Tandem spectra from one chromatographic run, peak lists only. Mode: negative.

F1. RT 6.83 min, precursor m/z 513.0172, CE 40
| m/z | rel. int. |
|---|---|
| 104.9539 | 100 |
| 112.9858 | 95 |
| 493.0135 | 88 |
| 412.9973 | 73 |
| 472.9983 | 70 |
| 301.0103 | 70 |
| 300.9694 | 57 |
| 240.9324 | 53 |
| 392.9883 | 50 |
| 452.9960 | 48 |

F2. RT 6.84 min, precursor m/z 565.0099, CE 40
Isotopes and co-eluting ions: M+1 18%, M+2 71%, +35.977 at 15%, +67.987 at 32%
| m/z | rel. int. |
|---|---|
| 213.9538 | 100 |
| 300.9763 | 23 |
| 545.0088 | 13 |
| 89.0234 | 11 |
| 504.9989 | 9 |
| 400.9866 | 8 |
| 464.9967 | 8 |
| 112.9855 | 7 |
| 504.3185 | 7 |
| 53.0417 | 7 |

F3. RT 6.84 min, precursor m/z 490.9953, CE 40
| m/z | rel. int. |
|---|---|
| 490.9955 | 100 |
| 470.9955 | 49 |
| 451.0017 | 45 |
| 300.9955 | 41 |
| 411.0017 | 36 |
| 314.9920 | 31 |
| 287.1290 | 30 |
| 390.9961 | 21 |
| 424.5186 | 14 |
| 430.9901 | 14 |

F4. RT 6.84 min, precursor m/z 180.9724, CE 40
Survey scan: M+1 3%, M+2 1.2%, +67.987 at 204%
| m/z | rel. int. |
|---|---|
| 112.9845 | 100 |

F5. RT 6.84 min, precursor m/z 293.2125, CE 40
| m/z | rel. int. |
|---|---|
| 272.9974 | 100 |
| 252.9934 | 98 |
| 89.0232 | 91 |
| 96.9589 | 86 |
| 157.0112 | 62 |
| 261.1487 | 40 |
| 264.9951 | 40 |
| 221.1577 | 32 |
| 178.9943 | 31 |
| 244.9879 | 29 |

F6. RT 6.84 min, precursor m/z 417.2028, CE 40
| m/z | rel. int. |
|---|---|
| 371.1967 | 100 |
| 102.9558 | 95 |
| 313.2386 | 81 |
| 397.0014 | 70 |
| 376.9948 | 70 |
| 356.9894 | 54 |
| 349.2072 | 47 |
| 290.9850 | 41 |
| 336.9966 | 25 |
| 328.9895 | 20 |

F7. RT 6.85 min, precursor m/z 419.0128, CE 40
| m/z | rel. int. |
|---|---|
| 378.9925 | 100 |
| 399.0008 | 90 |
| 338.9944 | 74 |
| 359.0003 | 54 |
| 104.9539 | 49 |
| 373.1954 | 46 |
| 313.2427 | 35 |
| 318.9875 | 33 |
| 351.2195 | 31 |
| 300.9991 | 31 |

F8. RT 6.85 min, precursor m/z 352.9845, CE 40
| m/z | rel. int. |
|---|---|
| 78.9579 | 100 |
| 285.1262 | 57 |
| 266.9860 | 22 |
| 332.9868 | 20 |
| 214.1107 | 19 |
| 161.0239 | 15 |
| 312.9958 | 13 |
| 191.0712 | 12 |
| 264.9879 | 11 |
| 148.9566 | 11 |

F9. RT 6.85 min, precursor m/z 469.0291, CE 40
| m/z | rel. int. |
|---|---|
| 214.0840 | 100 |
| 449.0013 | 91 |
| 388.9942 | 89 |
| 428.9951 | 85 |
| 112.9855 | 63 |
| 408.9965 | 62 |
| 214.1233 | 54 |
| 348.9938 | 37 |
| 302.9877 | 36 |
| 300.9855 | 31 |

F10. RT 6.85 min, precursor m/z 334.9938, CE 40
| m/z | rel. int. |
|---|---|
| 334.9921 | 100 |
| 314.9930 | 81 |
| 266.9853 | 52 |
| 294.9868 | 49 |
| 228.9893 | 38 |
| 215.9753 | 36 |
| 274.9931 | 18 |
| 178.9936 | 12 |
| 216.9917 | 12 |
| 247.0023 | 11 |

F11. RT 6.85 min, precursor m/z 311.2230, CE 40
| m/z | rel. int. |
|---|---|
| 311.2230 | 100 |
| 174.9554 | 95 |
| 146.9603 | 48 |
| 293.2122 | 14 |
| 242.9430 | 7 |
| 118.9652 | 7 |
| 290.9828 | 6 |
| 171.1021 | 5 |
| 213.9189 | 5 |

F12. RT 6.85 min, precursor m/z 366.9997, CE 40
| m/z | rel. int. |
|---|---|
| 366.9946 | 100 |
| 326.9930 | 47 |
| 346.9911 | 44 |
| 306.9872 | 34 |
| 300.9850 | 21 |
| 240.9887 | 19 |
| 278.9908 | 18 |
| 286.9963 | 11 |
| 298.9957 | 11 |
| 321.3200 | 10 |

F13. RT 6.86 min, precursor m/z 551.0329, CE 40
| m/z | rel. int. |
|---|---|
| 511.0045 | 100 |
| 301.0047 | 88 |
| 367.0045 | 80 |
| 326.9925 | 79 |
| 471.0052 | 75 |
| 278.9170 | 69 |
| 232.9849 | 64 |
| 300.9733 | 58 |
| 450.9989 | 56 |
| 531.0165 | 54 |

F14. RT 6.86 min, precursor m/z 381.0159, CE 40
| m/z | rel. int. |
|---|---|
| 313.2386 | 100 |
| 340.9924 | 44 |
| 360.9974 | 29 |
| 320.9953 | 20 |
| 335.2191 | 15 |
| 290.9897 | 11 |
| 264.9934 | 10 |
| 294.9859 | 9 |
| 174.9569 | 8 |
| 266.9893 | 8 |

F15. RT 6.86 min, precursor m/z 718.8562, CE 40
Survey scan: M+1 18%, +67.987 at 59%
| m/z | rel. int. |
|---|---|
| 301.0064 | 100 |
| 267.0648 | 34 |
| 300.9429 | 30 |
| 275.1470 | 29 |
| 647.1224 | 28 |
| 83.0469 | 28 |
| 70.1004 | 24 |

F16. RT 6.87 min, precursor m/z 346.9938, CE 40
| m/z | rel. int. |
|---|---|
| 326.9941 | 100 |
| 306.9878 | 100 |
| 213.8518 | 95 |
| 278.9908 | 50 |
| 240.9892 | 38 |
| 298.9991 | 23 |
| 238.9961 | 19 |
| 259.0022 | 16 |
| 301.0117 | 15 |
| 300.9722 | 14 |

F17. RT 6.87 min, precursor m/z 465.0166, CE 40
| m/z | rel. int. |
|---|---|
| 213.8840 | 100 |
| 445.0032 | 26 |
| 301.0026 | 26 |
| 424.9991 | 23 |
| 364.9950 | 17 |
| 96.9601 | 14 |
| 384.9999 | 13 |
| 404.9847 | 11 |
| 290.9886 | 10 |
| 336.9975 | 9 |

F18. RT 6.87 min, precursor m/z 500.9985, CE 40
| m/z | rel. int. |
|---|---|
| 501.0011 | 100 |
| 213.8622 | 95 |
| 461.0019 | 60 |
| 213.9016 | 52 |
| 481.0063 | 44 |
| 400.9960 | 33 |
| 440.9995 | 32 |
| 300.9808 | 27 |
| 57.0334 | 25 |
| 276.9927 | 25 |

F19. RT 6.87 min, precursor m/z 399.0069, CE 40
| m/z | rel. int. |
|---|---|
| 399.0025 | 100 |
| 338.9944 | 58 |
| 378.9976 | 53 |
| 358.9918 | 48 |
| 318.9881 | 27 |
| 290.9909 | 27 |
| 300.9795 | 14 |
| 252.9905 | 13 |
| 271.0023 | 12 |
| 350.9911 | 10 |

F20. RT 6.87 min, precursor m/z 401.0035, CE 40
| m/z | rel. int. |
|---|---|
| 340.9935 | 100 |
| 300.9956 | 92 |
| 380.9951 | 87 |
| 360.9976 | 73 |
| 320.9999 | 49 |
| 112.9855 | 48 |
| 264.9923 | 37 |
| 290.9916 | 35 |
| 266.9889 | 33 |
| 352.9884 | 27 |

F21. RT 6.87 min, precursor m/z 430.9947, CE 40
| m/z | rel. int. |
|---|---|
| 213.8312 | 100 |
| 390.9946 | 61 |
| 411.0027 | 56 |
| 158.9772 | 50 |
| 370.9996 | 44 |
| 350.9948 | 39 |
| 301.0028 | 30 |
| 213.8055 | 30 |
| 226.9686 | 28 |
| 302.9911 | 23 |

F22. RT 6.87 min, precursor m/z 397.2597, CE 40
| m/z | rel. int. |
|---|---|
| 376.9941 | 100 |
| 213.8264 | 89 |
| 356.9874 | 89 |
| 290.9856 | 69 |
| 199.1334 | 52 |
| 397.2650 | 40 |
| 255.1601 | 40 |
| 336.9977 | 33 |
| 328.9904 | 32 |
| 267.1964 | 31 |

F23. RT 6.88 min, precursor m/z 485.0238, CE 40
| m/z | rel. int. |
|---|---|
| 215.1821 | 100 |
| 465.0078 | 51 |
| 300.9887 | 48 |
| 445.0013 | 34 |
| 376.9905 | 31 |
| 404.9882 | 31 |
| 215.2086 | 29 |
| 417.2102 | 23 |
| 424.9945 | 19 |
| 102.9565 | 19 |

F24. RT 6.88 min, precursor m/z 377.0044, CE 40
| m/z | rel. int. |
|---|---|
| 309.2076 | 100 |
| 356.9874 | 68 |
| 290.9866 | 49 |
| 273.1478 | 48 |
| 104.9527 | 42 |
| 336.9990 | 33 |
| 193.0845 | 33 |
| 331.1900 | 31 |
| 171.1025 | 29 |
| 214.9955 | 27 |

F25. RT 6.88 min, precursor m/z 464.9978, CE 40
| m/z | rel. int. |
|---|---|
| 216.1050 | 100 |
| 445.0043 | 67 |
| 424.9953 | 55 |
| 300.9986 | 40 |
| 404.9951 | 37 |
| 96.9599 | 30 |
| 384.9966 | 25 |
| 364.9892 | 20 |
| 216.0799 | 20 |
| 397.1910 | 16 |

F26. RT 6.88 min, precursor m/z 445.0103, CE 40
| m/z | rel. int. |
|---|---|
| 213.9133 | 100 |
| 112.9846 | 59 |
| 425.0038 | 55 |
| 104.9528 | 54 |
| 404.9977 | 52 |
| 384.9880 | 46 |
| 213.9396 | 44 |
| 364.9922 | 41 |
| 152.9970 | 24 |
| 377.1972 | 20 |

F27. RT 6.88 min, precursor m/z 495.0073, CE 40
| m/z | rel. int. |
|---|---|
| 495.0027 | 100 |
| 112.9847 | 79 |
| 216.9520 | 51 |
| 216.9249 | 51 |
| 290.9532 | 49 |
| 455.0056 | 48 |
| 414.9978 | 44 |
| 475.0109 | 41 |
| 394.9984 | 31 |
| 374.9933 | 21 |

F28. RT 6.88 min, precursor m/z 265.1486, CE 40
| m/z | rel. int. |
|---|---|
| 265.1477 | 100 |
| 96.9590 | 64 |
| 216.9889 | 32 |
| 244.9879 | 29 |
| 178.9924 | 14 |
| 221.1544 | 13 |
| 225.0007 | 5 |
| 112.9859 | 4 |
| 204.9930 | 4 |
| 214.9949 | 4 |

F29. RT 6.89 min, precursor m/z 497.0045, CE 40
| m/z | rel. int. |
|---|---|
| 477.0111 | 100 |
| 457.0005 | 82 |
| 301.0015 | 56 |
| 89.0237 | 53 |
| 157.0123 | 52 |
| 292.9891 | 50 |
| 437.0088 | 49 |
| 396.9966 | 49 |
| 336.9951 | 47 |
| 417.0019 | 47 |

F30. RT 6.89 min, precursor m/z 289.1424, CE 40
| m/z | rel. int. |
|---|---|
| 289.1458 | 100 |
| 240.9887 | 44 |
| 174.9557 | 36 |
| 268.9885 | 36 |
| 228.9883 | 27 |
| 146.9609 | 23 |
| 248.9951 | 23 |
| 277.1438 | 22 |
| 245.1549 | 17 |
| 275.1299 | 17 |

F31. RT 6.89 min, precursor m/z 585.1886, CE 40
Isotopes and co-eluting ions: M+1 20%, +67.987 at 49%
| m/z | rel. int. |
|---|---|
| 112.9845 | 100 |
| 381.2256 | 40 |
| 313.2393 | 31 |
| 180.9724 | 15 |
| 300.9828 | 11 |
| 248.9628 | 6 |
| 174.9571 | 5 |
| 449.2181 | 5 |

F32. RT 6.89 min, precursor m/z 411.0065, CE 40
| m/z | rel. int. |
|---|---|
| 214.2741 | 100 |
| 390.9895 | 88 |
| 350.9865 | 74 |
| 370.9940 | 66 |
| 330.9883 | 55 |
| 302.9847 | 49 |
| 300.9972 | 44 |
| 343.2552 | 23 |
| 264.9914 | 21 |
| 322.9974 | 17 |

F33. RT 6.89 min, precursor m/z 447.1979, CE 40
| m/z | rel. int. |
|---|---|
| 174.9554 | 100 |
| 242.9434 | 48 |
| 146.9603 | 42 |
| 152.9950 | 12 |
| 214.0175 | 9 |
| 213.9909 | 8 |
| 112.9847 | 8 |
| 310.9307 | 7 |
| 426.9997 | 6 |
| 110.9746 | 5 |

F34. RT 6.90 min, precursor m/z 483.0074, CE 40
| m/z | rel. int. |
|---|---|
| 483.0096 | 100 |
| 443.0052 | 38 |
| 423.0036 | 38 |
| 463.0053 | 36 |
| 402.9917 | 35 |
| 300.9742 | 29 |
| 362.9922 | 23 |
| 382.9980 | 21 |
| 290.9895 | 19 |
| 398.9978 | 16 |

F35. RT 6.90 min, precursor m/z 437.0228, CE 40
| m/z | rel. int. |
|---|---|
| 376.9946 | 100 |
| 397.0005 | 96 |
| 416.9998 | 79 |
| 217.9934 | 72 |
| 164.9262 | 56 |
| 356.9954 | 56 |
| 336.9981 | 40 |
| 290.9907 | 37 |
| 288.9938 | 35 |
| 326.9897 | 25 |

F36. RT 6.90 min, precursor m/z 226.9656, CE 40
| m/z | rel. int. |
|---|---|
| 158.9778 | 100 |
| 130.9827 | 68 |
| 178.9925 | 23 |
| 206.9898 | 20 |
| 114.9876 | 14 |
| 102.9875 | 12 |
| 140.9949 | 12 |
| 142.9933 | 10 |
| 163.0001 | 9 |
| 86.9934 | 8 |

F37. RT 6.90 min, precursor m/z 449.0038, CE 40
| m/z | rel. int. |
|---|---|
| 313.2386 | 100 |
| 381.2258 | 90 |
| 112.9845 | 85 |
| 449.0032 | 30 |
| 213.7750 | 20 |
| 213.8011 | 19 |
| 429.0000 | 13 |
| 409.0006 | 11 |
| 388.9939 | 10 |
| 368.9921 | 9 |

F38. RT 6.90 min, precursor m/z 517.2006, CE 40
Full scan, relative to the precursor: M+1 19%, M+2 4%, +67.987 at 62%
| m/z | rel. int. |
|---|---|
| 112.9845 | 100 |
| 381.2256 | 90 |
| 313.2383 | 79 |
| 300.9969 | 11 |
| 497.0148 | 9 |
| 180.9745 | 8 |
| 477.0070 | 7 |
| 295.2318 | 6 |
| 174.9568 | 5 |
| 457.0009 | 4 |

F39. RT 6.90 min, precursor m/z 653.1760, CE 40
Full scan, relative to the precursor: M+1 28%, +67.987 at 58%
| m/z | rel. int. |
|---|---|
| 300.9996 | 100 |
| 112.9853 | 77 |
| 349.7978 | 46 |
| 406.0357 | 44 |
| 281.1024 | 42 |
| 141.0687 | 39 |
| 59.9211 | 38 |

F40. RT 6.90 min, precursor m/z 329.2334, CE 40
| m/z | rel. int. |
|---|---|
| 329.2380 | 100 |
| 288.9951 | 34 |
| 268.9883 | 26 |
| 308.9974 | 25 |
| 240.9890 | 24 |
| 171.1040 | 9 |
| 300.9836 | 6 |
| 192.9301 | 6 |
| 146.9234 | 5 |
| 311.2269 | 5 |

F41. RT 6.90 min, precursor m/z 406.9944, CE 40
| m/z | rel. int. |
|---|---|
| 406.9998 | 100 |
| 215.0340 | 78 |
| 366.9925 | 50 |
| 387.0047 | 50 |
| 346.9962 | 36 |
| 326.9934 | 32 |
| 339.2592 | 19 |
| 290.9893 | 13 |
| 318.9859 | 13 |
| 252.9923 | 13 |

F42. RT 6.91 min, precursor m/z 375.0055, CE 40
| m/z | rel. int. |
|---|---|
| 102.9557 | 100 |
| 354.9926 | 49 |
| 314.9930 | 48 |
| 334.9890 | 43 |
| 238.9316 | 24 |
| 218.0670 | 22 |
| 112.9858 | 21 |
| 326.9937 | 19 |
| 266.9912 | 18 |
| 329.1783 | 17 |

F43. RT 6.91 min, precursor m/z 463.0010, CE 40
| m/z | rel. int. |
|---|---|
| 463.0038 | 100 |
| 214.1248 | 53 |
| 422.9926 | 45 |
| 214.1637 | 44 |
| 402.9919 | 40 |
| 443.0042 | 39 |
| 146.9396 | 31 |
| 190.9308 | 30 |
| 382.9959 | 26 |
| 102.9486 | 25 |

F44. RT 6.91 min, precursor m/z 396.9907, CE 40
| m/z | rel. int. |
|---|---|
| 351.1845 | 100 |
| 349.1698 | 67 |
| 356.9878 | 66 |
| 376.9937 | 65 |
| 290.9857 | 53 |
| 199.1335 | 29 |
| 336.9989 | 21 |
| 308.9998 | 20 |
| 301.0024 | 20 |
| 240.9919 | 19 |

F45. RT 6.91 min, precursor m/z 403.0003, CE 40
| m/z | rel. int. |
|---|---|
| 402.9969 | 100 |
| 382.9984 | 34 |
| 362.9966 | 29 |
| 342.9887 | 25 |
| 314.9911 | 24 |
| 316.9825 | 23 |
| 266.9914 | 17 |
| 334.9976 | 14 |
| 301.0080 | 9 |
| 322.9980 | 8 |

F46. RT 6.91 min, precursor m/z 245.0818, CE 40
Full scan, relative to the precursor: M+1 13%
| m/z | rel. int. |
|---|---|
| 245.0819 | 100 |
| 230.0584 | 82 |
| 215.0348 | 27 |

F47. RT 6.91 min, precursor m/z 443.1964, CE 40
| m/z | rel. int. |
|---|---|
| 397.1909 | 100 |
| 351.1856 | 34 |
| 215.0826 | 31 |
| 102.9558 | 31 |
| 402.9975 | 16 |
| 422.9944 | 15 |
| 238.9313 | 14 |
| 382.9911 | 14 |
| 349.1697 | 14 |
| 112.9847 | 12 |

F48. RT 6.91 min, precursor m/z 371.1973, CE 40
| m/z | rel. int. |
|---|---|
| 371.2007 | 100 |
| 313.2389 | 41 |
| 223.0280 | 30 |
| 350.9947 | 28 |
| 213.7762 | 23 |
| 213.8028 | 20 |
| 302.9861 | 19 |
| 304.9823 | 19 |
| 330.9883 | 18 |
| 149.0094 | 13 |

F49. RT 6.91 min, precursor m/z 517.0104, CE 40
| m/z | rel. int. |
|---|---|
| 112.9846 | 100 |
| 313.2390 | 76 |
| 381.2262 | 73 |
| 517.0142 | 16 |
| 300.9944 | 11 |
| 497.0133 | 9 |
| 477.0038 | 6 |
| 180.9743 | 5 |
| 295.2341 | 5 |

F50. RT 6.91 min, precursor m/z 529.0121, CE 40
| m/z | rel. int. |
|---|---|
| 529.0191 | 100 |
| 301.0039 | 91 |
| 509.0107 | 74 |
| 488.9972 | 47 |
| 449.0052 | 38 |
| 300.9610 | 36 |
| 393.1650 | 36 |
| 293.2140 | 32 |
| 112.9854 | 26 |
| 150.1784 | 26 |

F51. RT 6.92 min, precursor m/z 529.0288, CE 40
| m/z | rel. int. |
|---|---|
| 215.7743 | 100 |
| 300.9753 | 21 |
| 301.0082 | 20 |
| 488.9981 | 19 |
| 293.2164 | 19 |
| 509.0134 | 13 |
| 448.9921 | 12 |
| 266.9885 | 12 |
| 232.9850 | 11 |
| 157.8491 | 11 |

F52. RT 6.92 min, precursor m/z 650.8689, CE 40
| m/z | rel. int. |
|---|---|
| 300.9821 | 100 |
| 313.2438 | 52 |
| 314.2466 | 32 |
| 174.9568 | 23 |
| 154.9380 | 18 |
| 570.1131 | 18 |
| 270.8726 | 16 |
| 56.0490 | 16 |
| 431.1571 | 15 |
| 90.9150 | 14 |

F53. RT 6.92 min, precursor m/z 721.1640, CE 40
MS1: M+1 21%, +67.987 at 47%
| m/z | rel. int. |
|---|---|
| 301.0144 | 100 |
| 300.9733 | 95 |
| 236.8290 | 44 |
| 57.9599 | 42 |
| 419.1733 | 40 |
| 100.1009 | 39 |
| 298.6871 | 37 |

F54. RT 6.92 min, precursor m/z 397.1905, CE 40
| m/z | rel. int. |
|---|---|
| 397.1895 | 100 |
| 351.1840 | 45 |
| 213.8232 | 40 |
| 376.9941 | 27 |
| 349.1698 | 24 |
| 290.9867 | 23 |
| 356.9893 | 21 |
| 199.1327 | 14 |
| 288.9879 | 11 |
| 329.2333 | 11 |

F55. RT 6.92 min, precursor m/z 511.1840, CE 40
| m/z | rel. int. |
|---|---|
| 397.1913 | 100 |
| 102.9557 | 60 |
| 174.9557 | 44 |
| 300.9837 | 44 |
| 112.9846 | 32 |
| 238.9347 | 27 |
| 146.9620 | 26 |
| 351.1917 | 26 |
| 491.0089 | 25 |
| 443.2041 | 24 |

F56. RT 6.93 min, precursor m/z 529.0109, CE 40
| m/z | rel. int. |
|---|---|
| 213.7922 | 100 |
| 529.0070 | 72 |
| 213.8182 | 56 |
| 293.2169 | 24 |
| 300.9733 | 21 |
| 489.0057 | 18 |
| 509.0102 | 17 |
| 468.9968 | 15 |
| 428.9887 | 14 |
| 301.0134 | 14 |

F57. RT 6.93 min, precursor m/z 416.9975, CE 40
| m/z | rel. int. |
|---|---|
| 417.0020 | 100 |
| 376.9945 | 50 |
| 396.9921 | 50 |
| 356.9887 | 32 |
| 399.0609 | 32 |
| 290.9846 | 30 |
| 300.9870 | 23 |
| 336.9974 | 20 |
| 240.9920 | 15 |
| 316.9906 | 14 |

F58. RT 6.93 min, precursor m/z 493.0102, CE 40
| m/z | rel. int. |
|---|---|
| 493.0029 | 100 |
| 453.0035 | 48 |
| 473.0073 | 47 |
| 301.0035 | 44 |
| 412.9922 | 36 |
| 432.9952 | 35 |
| 392.9847 | 22 |
| 78.9583 | 20 |
| 257.8109 | 17 |
| 174.9578 | 16 |

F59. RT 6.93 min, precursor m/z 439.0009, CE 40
| m/z | rel. int. |
|---|---|
| 439.0038 | 100 |
| 214.8116 | 55 |
| 214.7856 | 52 |
| 378.9980 | 49 |
| 399.0037 | 49 |
| 419.0018 | 39 |
| 371.2492 | 34 |
| 300.9922 | 34 |
| 359.0015 | 28 |
| 338.9929 | 23 |

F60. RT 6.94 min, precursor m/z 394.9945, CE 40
| m/z | rel. int. |
|---|---|
| 213.7748 | 100 |
| 395.0004 | 95 |
| 190.9277 | 78 |
| 146.9378 | 78 |
| 102.9479 | 58 |
| 375.0014 | 47 |
| 354.9960 | 37 |
| 334.9928 | 31 |
| 314.9935 | 28 |
| 328.9885 | 19 |

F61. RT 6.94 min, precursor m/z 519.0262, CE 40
| m/z | rel. int. |
|---|---|
| 519.0186 | 100 |
| 213.7618 | 83 |
| 213.8013 | 46 |
| 110.9756 | 42 |
| 479.0005 | 37 |
| 300.9952 | 34 |
| 499.0096 | 26 |
| 112.9851 | 23 |
| 438.9905 | 22 |
| 213.8325 | 19 |

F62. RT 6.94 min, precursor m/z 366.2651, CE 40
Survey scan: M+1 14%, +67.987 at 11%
| m/z | rel. int. |
|---|---|
| 366.2653 | 100 |
| 216.2591 | 13 |
| 305.2494 | 10 |
| 349.2376 | 7 |
| 321.2476 | 7 |
| 300.9990 | 3 |
| 348.2598 | 3 |
| 277.2559 | 3 |
| 216.2339 | 2 |
| 331.2290 | 2 |

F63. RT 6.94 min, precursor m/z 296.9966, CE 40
| m/z | rel. int. |
|---|---|
| 297.0008 | 100 |
| 214.1705 | 42 |
| 276.9883 | 39 |
| 256.9828 | 34 |
| 228.9887 | 31 |
| 248.9958 | 15 |
| 160.9751 | 12 |
| 149.0105 | 9 |
| 92.9275 | 8 |
| 190.9943 | 6 |

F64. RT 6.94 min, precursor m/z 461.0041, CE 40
| m/z | rel. int. |
|---|---|
| 213.9601 | 100 |
| 461.0078 | 76 |
| 300.9955 | 37 |
| 440.9964 | 31 |
| 400.9933 | 27 |
| 380.9902 | 24 |
| 420.9934 | 23 |
| 213.9861 | 16 |
| 352.9861 | 14 |
| 314.9896 | 13 |

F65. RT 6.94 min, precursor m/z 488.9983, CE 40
| m/z | rel. int. |
|---|---|
| 148.9562 | 100 |
| 216.7657 | 82 |
| 469.0087 | 70 |
| 449.0037 | 62 |
| 284.9366 | 52 |
| 301.0003 | 38 |
| 428.9922 | 33 |
| 389.0006 | 24 |
| 408.9931 | 22 |
| 120.9620 | 22 |

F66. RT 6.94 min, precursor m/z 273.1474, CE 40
| m/z | rel. int. |
|---|---|
| 273.1476 | 100 |
| 252.9934 | 26 |
| 214.0367 | 18 |
| 214.0627 | 17 |
| 205.1590 | 15 |
| 232.9870 | 15 |
| 204.9921 | 8 |
| 212.9983 | 6 |
| 178.9935 | 4 |
| 233.0087 | 4 |

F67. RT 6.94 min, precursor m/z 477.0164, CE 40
| m/z | rel. int. |
|---|---|
| 300.9781 | 100 |
| 437.0044 | 64 |
| 457.0070 | 61 |
| 376.9959 | 41 |
| 78.9583 | 29 |
| 302.9927 | 24 |
| 336.9962 | 24 |
| 396.9972 | 21 |
| 159.2027 | 19 |
| 357.0015 | 18 |

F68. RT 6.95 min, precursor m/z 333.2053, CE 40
| m/z | rel. int. |
|---|---|
| 333.2057 | 100 |
| 266.9904 | 33 |
| 312.9971 | 21 |
| 265.1478 | 21 |
| 264.9945 | 17 |
| 216.9889 | 17 |
| 292.9920 | 16 |
| 112.9857 | 14 |
| 263.1307 | 13 |
| 272.9992 | 11 |

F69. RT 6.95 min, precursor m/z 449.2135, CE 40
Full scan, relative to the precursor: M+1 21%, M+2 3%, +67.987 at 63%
| m/z | rel. int. |
|---|---|
| 313.2385 | 100 |
| 112.9846 | 93 |
| 381.2254 | 93 |
| 214.2113 | 49 |
| 409.0020 | 23 |
| 428.9995 | 22 |
| 388.9941 | 19 |
| 368.9892 | 12 |
| 300.9825 | 11 |
| 302.9908 | 10 |

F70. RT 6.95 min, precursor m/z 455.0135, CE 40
| m/z | rel. int. |
|---|---|
| 434.9942 | 100 |
| 414.9949 | 96 |
| 374.9877 | 76 |
| 395.0009 | 75 |
| 112.9855 | 54 |
| 290.9911 | 53 |
| 300.9986 | 48 |
| 217.2782 | 45 |
| 354.9837 | 34 |
| 387.2572 | 31 |

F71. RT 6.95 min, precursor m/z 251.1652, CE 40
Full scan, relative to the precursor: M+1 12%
| m/z | rel. int. |
|---|---|
| 251.1655 | 100 |
| 233.1551 | 14 |
| 215.2537 | 13 |
| 223.1697 | 12 |
| 112.9847 | 12 |
| 114.9888 | 10 |
| 231.0104 | 9 |
| 211.0021 | 7 |
| 195.1416 | 7 |
| 202.9948 | 6 |

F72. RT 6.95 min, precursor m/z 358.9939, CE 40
| m/z | rel. int. |
|---|---|
| 358.9916 | 100 |
| 338.9953 | 52 |
| 318.9877 | 49 |
| 79.9562 | 46 |
| 290.9850 | 45 |
| 300.9832 | 14 |
| 252.9929 | 12 |
| 112.9859 | 12 |
| 254.9886 | 9 |
| 271.0007 | 9 |

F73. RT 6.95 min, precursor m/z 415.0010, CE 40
| m/z | rel. int. |
|---|---|
| 415.0015 | 100 |
| 374.9966 | 36 |
| 394.9950 | 31 |
| 328.9885 | 23 |
| 354.9921 | 21 |
| 300.9839 | 18 |
| 326.9926 | 18 |
| 334.9977 | 16 |
| 278.9175 | 11 |
| 266.9890 | 10 |

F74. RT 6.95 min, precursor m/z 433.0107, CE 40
| m/z | rel. int. |
|---|---|
| 313.2388 | 100 |
| 412.9989 | 61 |
| 372.9988 | 50 |
| 352.9940 | 48 |
| 392.9958 | 45 |
| 300.9878 | 34 |
| 152.9964 | 25 |
| 312.9945 | 20 |
| 333.0005 | 18 |
| 228.9924 | 15 |

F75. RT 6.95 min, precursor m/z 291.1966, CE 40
| m/z | rel. int. |
|---|---|
| 291.2009 | 100 |
| 250.9929 | 17 |
| 204.9882 | 16 |
| 112.9848 | 12 |
| 202.9920 | 12 |
| 240.9925 | 11 |
| 263.1683 | 10 |
| 271.0063 | 10 |
| 270.9829 | 9 |
| 187.0010 | 8 |

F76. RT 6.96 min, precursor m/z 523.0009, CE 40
| m/z | rel. int. |
|---|---|
| 214.8732 | 100 |
| 523.0034 | 44 |
| 112.9850 | 40 |
| 301.0046 | 25 |
| 483.0027 | 18 |
| 214.8484 | 13 |
| 250.9678 | 11 |
| 394.9936 | 11 |
| 463.0027 | 11 |
| 114.9900 | 11 |

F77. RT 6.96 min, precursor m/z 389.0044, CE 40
| m/z | rel. int. |
|---|---|
| 368.9886 | 100 |
| 348.9989 | 90 |
| 328.9937 | 84 |
| 214.8596 | 77 |
| 340.9897 | 60 |
| 308.9996 | 51 |
| 288.9924 | 34 |
| 300.9951 | 34 |
| 302.9882 | 34 |
| 252.9913 | 33 |

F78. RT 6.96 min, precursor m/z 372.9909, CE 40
| m/z | rel. int. |
|---|---|
| 352.9937 | 100 |
| 332.9882 | 95 |
| 266.9862 | 80 |
| 174.9554 | 76 |
| 146.9603 | 56 |
| 304.9138 | 50 |
| 312.9969 | 40 |
| 264.9878 | 38 |
| 216.9924 | 28 |
| 304.9900 | 28 |

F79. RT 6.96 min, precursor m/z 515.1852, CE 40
| m/z | rel. int. |
|---|---|
| 174.9553 | 100 |
| 242.9433 | 51 |
| 146.9602 | 47 |
| 310.9308 | 17 |
| 112.9846 | 11 |
| 301.0081 | 6 |
| 379.2096 | 6 |
| 311.2264 | 5 |

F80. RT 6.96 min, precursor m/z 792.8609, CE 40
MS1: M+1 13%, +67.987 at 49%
| m/z | rel. int. |
|---|---|
| 214.2903 | 100 |
| 300.9791 | 27 |
| 214.2649 | 21 |
| 62.4236 | 13 |
| 172.1492 | 8 |
| 150.5455 | 8 |
| 82.2821 | 8 |
| 55.8530 | 7 |

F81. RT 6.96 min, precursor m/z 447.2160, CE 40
| m/z | rel. int. |
|---|---|
| 174.9554 | 100 |
| 242.9435 | 50 |
| 146.9604 | 48 |
| 152.9950 | 24 |
| 78.9579 | 11 |
| 112.9845 | 11 |
| 447.2159 | 10 |
| 379.2081 | 9 |
| 311.2232 | 7 |
| 310.9305 | 7 |

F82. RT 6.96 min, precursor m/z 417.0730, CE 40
| m/z | rel. int. |
|---|---|
| 213.8855 | 100 |
| 399.0630 | 98 |
| 396.9991 | 59 |
| 376.9948 | 45 |
| 356.9885 | 31 |
| 290.9863 | 30 |
| 336.9977 | 22 |
| 288.9940 | 18 |
| 328.9904 | 17 |
| 301.0098 | 17 |

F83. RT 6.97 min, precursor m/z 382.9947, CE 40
| m/z | rel. int. |
|---|---|
| 314.2421 | 100 |
| 382.9993 | 74 |
| 110.9748 | 49 |
| 315.2471 | 39 |
| 362.9963 | 32 |
| 342.9918 | 26 |
| 314.9856 | 26 |
| 300.9912 | 23 |
| 178.9637 | 22 |
| 178.9493 | 17 |

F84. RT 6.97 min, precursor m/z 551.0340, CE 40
| m/z | rel. int. |
|---|---|
| 300.9702 | 100 |
| 510.9951 | 91 |
| 221.7415 | 86 |
| 531.0026 | 85 |
| 314.9882 | 70 |
| 236.1310 | 58 |
| 99.9092 | 57 |
| 301.0112 | 54 |
| 431.0033 | 50 |
| 431.7737 | 49 |

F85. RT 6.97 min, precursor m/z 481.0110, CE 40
| m/z | rel. int. |
|---|---|
| 300.9854 | 100 |
| 440.9994 | 67 |
| 461.0074 | 65 |
| 255.2366 | 47 |
| 400.9908 | 44 |
| 420.9973 | 43 |
| 380.9949 | 28 |
| 174.0322 | 22 |
| 95.0862 | 19 |
| 469.2018 | 19 |

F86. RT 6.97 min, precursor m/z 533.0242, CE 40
| m/z | rel. int. |
|---|---|
| 513.0173 | 100 |
| 452.9910 | 81 |
| 473.0061 | 81 |
| 300.9764 | 77 |
| 266.9910 | 55 |
| 493.0124 | 53 |
| 127.9582 | 42 |

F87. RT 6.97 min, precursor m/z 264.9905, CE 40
| m/z | rel. int. |
|---|---|
| 96.9590 | 100 |
| 216.9889 | 38 |
| 244.9877 | 36 |
| 178.9924 | 18 |
| 112.9860 | 8 |
| 225.0002 | 8 |
| 128.9958 | 5 |
| 176.9984 | 5 |

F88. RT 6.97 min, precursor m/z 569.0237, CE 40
| m/z | rel. int. |
|---|---|
| 300.9868 | 100 |
| 569.0212 | 98 |
| 57.0337 | 71 |
| 99.0446 | 46 |
| 101.0241 | 34 |
| 549.0107 | 32 |
| 364.9886 | 31 |
| 501.3116 | 30 |
| 258.7604 | 27 |
| 509.0006 | 27 |

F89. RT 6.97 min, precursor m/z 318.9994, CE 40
| m/z | rel. int. |
|---|---|
| 278.9909 | 100 |
| 112.9844 | 89 |
| 298.9921 | 78 |
| 300.9815 | 72 |
| 114.9888 | 59 |
| 290.9907 | 40 |
| 238.9961 | 30 |
| 232.9872 | 28 |
| 154.9937 | 27 |
| 259.0019 | 26 |

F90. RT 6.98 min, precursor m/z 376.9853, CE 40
| m/z | rel. int. |
|---|---|
| 309.2073 | 100 |
| 273.1480 | 49 |
| 356.9874 | 40 |
| 331.1892 | 39 |
| 290.9857 | 36 |
| 104.9528 | 29 |
| 300.9988 | 27 |
| 96.9589 | 25 |
| 197.1207 | 22 |
| 291.2002 | 18 |

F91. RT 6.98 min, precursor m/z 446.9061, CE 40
| m/z | rel. int. |
|---|---|
| 174.9554 | 100 |
| 242.9434 | 44 |
| 146.9603 | 43 |
| 152.9950 | 15 |
| 112.9845 | 9 |
| 310.9317 | 7 |
| 379.2083 | 7 |
| 78.9579 | 6 |
| 300.9729 | 5 |

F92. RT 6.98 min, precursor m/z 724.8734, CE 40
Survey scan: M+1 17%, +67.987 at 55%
| m/z | rel. int. |
|---|---|
| 301.0017 | 100 |
| 523.3744 | 63 |
| 200.9105 | 55 |
| 141.9567 | 54 |

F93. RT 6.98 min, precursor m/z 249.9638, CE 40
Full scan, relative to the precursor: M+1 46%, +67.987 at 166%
| m/z | rel. int. |
|---|---|
| 113.9879 | 100 |
| 112.9845 | 95 |
| 214.1007 | 72 |
| 214.1266 | 21 |
| 229.9947 | 10 |
| 199.0084 | 6 |
| 190.0018 | 5 |

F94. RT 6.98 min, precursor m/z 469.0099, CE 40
| m/z | rel. int. |
|---|---|
| 469.0045 | 100 |
| 449.0013 | 58 |
| 112.9856 | 52 |
| 429.0053 | 51 |
| 408.9968 | 41 |
| 388.9898 | 36 |
| 301.0108 | 30 |
| 368.9877 | 26 |
| 300.9717 | 22 |
| 266.9892 | 16 |

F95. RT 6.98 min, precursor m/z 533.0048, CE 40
| m/z | rel. int. |
|---|---|
| 215.0860 | 100 |
| 301.0000 | 28 |
| 513.0167 | 16 |
| 493.0101 | 14 |
| 473.0063 | 13 |
| 96.9598 | 12 |
| 432.9955 | 12 |
| 401.1186 | 10 |
| 357.0016 | 9 |
| 160.0334 | 9 |

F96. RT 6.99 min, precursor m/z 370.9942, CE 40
| m/z | rel. int. |
|---|---|
| 370.9898 | 100 |
| 223.0280 | 52 |
| 350.9944 | 47 |
| 302.9856 | 35 |
| 330.9893 | 30 |
| 304.9889 | 26 |
| 166.9260 | 25 |
| 149.0104 | 20 |
| 300.9866 | 15 |
| 254.9884 | 13 |

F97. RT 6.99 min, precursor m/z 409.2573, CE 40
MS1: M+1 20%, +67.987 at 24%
| m/z | rel. int. |
|---|---|
| 409.2574 | 100 |
| 341.2705 | 69 |
| 185.1538 | 26 |
| 215.0269 | 25 |
| 388.9958 | 23 |
| 368.9891 | 21 |
| 213.1849 | 19 |
| 215.0527 | 15 |
| 197.1571 | 14 |
| 340.9912 | 14 |

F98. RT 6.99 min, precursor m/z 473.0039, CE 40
| m/z | rel. int. |
|---|---|
| 473.0018 | 100 |
| 214.8110 | 70 |
| 214.7845 | 62 |
| 300.9964 | 44 |
| 412.9959 | 44 |
| 433.0021 | 41 |
| 364.9909 | 38 |
| 453.0050 | 36 |
| 392.9836 | 28 |
| 318.9879 | 14 |

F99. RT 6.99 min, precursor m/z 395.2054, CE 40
| m/z | rel. int. |
|---|---|
| 190.9279 | 100 |
| 146.9378 | 86 |
| 102.9477 | 63 |
| 374.9982 | 44 |
| 96.9589 | 33 |
| 354.9955 | 32 |
| 314.9927 | 32 |
| 334.9944 | 24 |
| 300.9850 | 23 |
| 255.0579 | 23 |

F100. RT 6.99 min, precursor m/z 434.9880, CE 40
| m/z | rel. int. |
|---|---|
| 213.7915 | 100 |
| 414.9962 | 37 |
| 300.9925 | 31 |
| 374.9973 | 28 |
| 394.9928 | 23 |
| 328.9890 | 22 |
| 354.9892 | 18 |
| 326.9928 | 17 |
| 314.2461 | 11 |
| 366.2693 | 10 |

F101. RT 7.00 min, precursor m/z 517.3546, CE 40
| m/z | rel. int. |
|---|---|
| 112.9845 | 100 |
| 313.2389 | 89 |
| 213.7970 | 72 |
| 381.2237 | 71 |
| 213.7561 | 45 |
| 456.9990 | 39 |
| 300.9937 | 26 |
| 174.9573 | 25 |
| 496.9962 | 25 |
| 176.9618 | 16 |

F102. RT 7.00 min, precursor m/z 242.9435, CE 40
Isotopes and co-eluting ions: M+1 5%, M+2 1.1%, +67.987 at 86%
| m/z | rel. int. |
|---|---|
| 174.9555 | 100 |
| 146.9604 | 71 |
| 118.9653 | 14 |

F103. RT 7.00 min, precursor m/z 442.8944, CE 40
| m/z | rel. int. |
|---|---|
| 214.0712 | 100 |
| 102.9557 | 84 |
| 238.9321 | 38 |
| 300.9950 | 28 |
| 423.0008 | 22 |
| 402.9959 | 21 |
| 112.9859 | 20 |
| 362.9945 | 17 |
| 382.9960 | 14 |
| 314.9908 | 13 |

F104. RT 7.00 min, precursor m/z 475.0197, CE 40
| m/z | rel. int. |
|---|---|
| 214.0268 | 100 |
| 214.0529 | 55 |
| 300.9962 | 50 |
| 455.0090 | 38 |
| 414.9953 | 36 |
| 434.9964 | 27 |
| 395.0026 | 20 |
| 374.9899 | 18 |
| 354.9856 | 14 |
| 290.9870 | 13 |

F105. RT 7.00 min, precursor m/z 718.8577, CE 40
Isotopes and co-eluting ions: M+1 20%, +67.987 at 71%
| m/z | rel. int. |
|---|---|
| 301.0025 | 100 |
| 186.9462 | 30 |
| 717.2888 | 29 |
| 512.0645 | 27 |
| 95.8739 | 26 |
| 53.0348 | 24 |
| 75.0292 | 24 |

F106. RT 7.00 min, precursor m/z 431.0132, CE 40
| m/z | rel. int. |
|---|---|
| 214.2052 | 100 |
| 390.9888 | 42 |
| 158.9778 | 41 |
| 411.0020 | 39 |
| 226.9666 | 31 |
| 301.0052 | 25 |
| 370.9996 | 25 |
| 350.9945 | 23 |
| 130.9836 | 14 |
| 302.9905 | 13 |

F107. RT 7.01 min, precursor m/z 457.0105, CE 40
| m/z | rel. int. |
|---|---|
| 457.0076 | 100 |
| 416.9952 | 53 |
| 214.2135 | 52 |
| 214.1723 | 41 |
| 437.0001 | 38 |
| 376.9907 | 30 |
| 396.9905 | 24 |
| 174.9570 | 23 |
| 356.9987 | 23 |
| 302.9892 | 20 |

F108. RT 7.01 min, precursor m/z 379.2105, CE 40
| m/z | rel. int. |
|---|---|
| 174.9555 | 100 |
| 146.9603 | 51 |
| 311.2230 | 47 |
| 333.2050 | 26 |
| 242.9435 | 24 |
| 379.2097 | 20 |
| 223.1701 | 8 |
| 171.1021 | 7 |
| 193.0842 | 7 |
| 215.0049 | 6 |

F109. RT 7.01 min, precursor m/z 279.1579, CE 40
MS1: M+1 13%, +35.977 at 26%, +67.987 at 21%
| m/z | rel. int. |
|---|---|
| 279.1581 | 100 |
| 213.9394 | 16 |
| 211.1702 | 15 |
| 259.0007 | 8 |
| 238.9932 | 7 |
| 231.1367 | 6 |
| 218.9862 | 5 |
| 251.1618 | 4 |
| 190.9941 | 4 |
| 263.1300 | 4 |

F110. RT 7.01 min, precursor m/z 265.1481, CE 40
| m/z | rel. int. |
|---|---|
| 265.1481 | 100 |
| 96.9590 | 73 |
| 216.9890 | 22 |
| 244.9877 | 20 |
| 178.9920 | 13 |
| 214.8593 | 10 |
| 214.8329 | 10 |
| 225.0002 | 6 |
| 112.9860 | 5 |
| 176.9972 | 3 |

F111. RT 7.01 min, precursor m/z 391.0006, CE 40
| m/z | rel. int. |
|---|---|
| 390.9967 | 100 |
| 350.9863 | 55 |
| 370.9905 | 46 |
| 330.9878 | 33 |
| 302.9918 | 29 |
| 304.9885 | 20 |
| 300.9936 | 17 |
| 264.9925 | 12 |
| 254.9876 | 11 |
| 322.9964 | 8 |

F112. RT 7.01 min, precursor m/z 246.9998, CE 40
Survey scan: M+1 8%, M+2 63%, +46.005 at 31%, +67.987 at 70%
| m/z | rel. int. |
|---|---|
| 247.0005 | 100 |
| 226.9929 | 28 |
| 178.9920 | 26 |
| 206.9874 | 16 |
| 110.9746 | 16 |
| 178.9476 | 14 |
| 198.9984 | 12 |
| 150.9536 | 10 |
| 140.9948 | 6 |
| 180.9888 | 5 |

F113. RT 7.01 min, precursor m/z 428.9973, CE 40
| m/z | rel. int. |
|---|---|
| 428.9967 | 100 |
| 213.9432 | 72 |
| 368.9868 | 47 |
| 213.9697 | 43 |
| 388.9946 | 41 |
| 409.0021 | 40 |
| 157.0110 | 34 |
| 340.9881 | 29 |
| 89.0239 | 28 |
| 302.9895 | 26 |

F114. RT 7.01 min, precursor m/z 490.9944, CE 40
| m/z | rel. int. |
|---|---|
| 214.8155 | 100 |
| 300.9989 | 35 |
| 78.9586 | 33 |
| 214.8406 | 25 |
| 450.9984 | 25 |
| 470.9984 | 24 |
| 218.9843 | 20 |
| 430.9900 | 18 |
| 410.9963 | 16 |
| 152.9957 | 16 |

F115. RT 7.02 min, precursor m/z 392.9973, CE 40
| m/z | rel. int. |
|---|---|
| 392.9971 | 100 |
| 372.9981 | 47 |
| 352.9943 | 41 |
| 214.8042 | 28 |
| 266.9902 | 25 |
| 312.9972 | 24 |
| 332.9938 | 20 |
| 264.9919 | 14 |
| 304.9859 | 11 |
| 302.9923 | 11 |

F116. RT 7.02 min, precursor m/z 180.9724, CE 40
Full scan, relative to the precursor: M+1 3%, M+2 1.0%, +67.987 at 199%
| m/z | rel. int. |
|---|---|
| 112.9845 | 100 |

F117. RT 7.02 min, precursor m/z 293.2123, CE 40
| m/z | rel. int. |
|---|---|
| 96.9590 | 100 |
| 89.0232 | 85 |
| 157.0113 | 53 |
| 252.9928 | 53 |
| 272.9990 | 53 |
| 275.2045 | 26 |
| 244.9869 | 23 |
| 92.9953 | 23 |
| 264.9926 | 20 |
| 221.1569 | 19 |

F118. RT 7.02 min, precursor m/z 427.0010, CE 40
| m/z | rel. int. |
|---|---|
| 426.9978 | 100 |
| 112.9846 | 59 |
| 406.9884 | 43 |
| 386.9996 | 32 |
| 222.9638 | 29 |
| 338.9915 | 20 |
| 290.9879 | 19 |
| 340.9888 | 17 |
| 154.9734 | 14 |
| 290.9534 | 13 |

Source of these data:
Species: Triticum aestivum
Mass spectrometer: Thermo Q Exactive HF-X Orbitrap
This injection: strain: Zhoumai 22; method: negative polarity, C18; material: grain; extract: 80% methanol; sample source: wheat grains; chromatography: Reversed phase; Thermo Hypersil GOLD C18 (100 x 2.1mm, 1.9um)
Dataset: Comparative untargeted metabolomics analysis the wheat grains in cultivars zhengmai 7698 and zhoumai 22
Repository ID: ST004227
